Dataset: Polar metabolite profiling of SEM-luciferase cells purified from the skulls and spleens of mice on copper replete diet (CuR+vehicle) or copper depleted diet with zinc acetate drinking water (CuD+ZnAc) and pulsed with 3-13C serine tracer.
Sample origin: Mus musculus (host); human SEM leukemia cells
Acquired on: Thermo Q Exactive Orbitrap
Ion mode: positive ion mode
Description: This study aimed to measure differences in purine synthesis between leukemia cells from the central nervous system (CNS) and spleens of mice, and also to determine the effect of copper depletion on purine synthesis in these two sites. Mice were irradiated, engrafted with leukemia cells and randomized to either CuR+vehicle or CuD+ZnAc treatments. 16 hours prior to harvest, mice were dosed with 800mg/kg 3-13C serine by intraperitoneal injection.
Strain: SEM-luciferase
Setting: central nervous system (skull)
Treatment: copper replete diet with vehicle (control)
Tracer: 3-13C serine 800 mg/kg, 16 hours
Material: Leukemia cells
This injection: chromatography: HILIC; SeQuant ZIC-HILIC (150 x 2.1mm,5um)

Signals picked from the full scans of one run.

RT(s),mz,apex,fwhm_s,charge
558,946.125,2.2e5,10,-
558,114.115,2.1e5,9,-
559,205.080,2.4e5,17,-
559,423.017,2.3e5,8,-
559,790.591,2.2e5,11,-
559,157.169,2.2e5,31,-
559,190.107,2.0e5,17,-
559,234.020,1.7e5,8,-
559,71.938,1.5e5,19,-
559,184.044,1.3e5,9,-
561,296.052,8.0e5,15,-
561,232.124,7.5e5,14,-
561,166.085,4.8e5,53,-
561,337.026,4.6e5,14,-
561,244.052,3.2e5,14,-
561,216.011,2.4e5,9,-
561,210.194,2.3e5,11,-
561,832.006,2.2e5,9,-
561,150.112,1.6e5,13,-
561,541.961,1.6e5,8,-
562,247.087,7.0e5,19,-
562,256.088,6.7e5,26,-
562,176.055,5.0e5,30,-
562,363.037,2.3e5,15,-
562,207.016,1.9e5,13,-
562,350.289,1.6e5,7,-
563,174.039,3.7e5,13,-
563,426.966,3.5e5,8,-
563,460.177,3.1e5,139,-
563,932.098,2.7e5,9,-
563,819.093,2.6e5,8,-
563,198.075,2.4e5,38,-
563,174.997,2.2e5,8,-
563,204.079,2.1e5,9,-
563,228.228,1.6e5,17,-
563,411.355,1.4e5,8,-
563,119.084,1.4e5,10,-
564,260.045,1.4e6,11,1
564,295.091,1.1e6,21,-
564,168.065,9.9e5,13,-
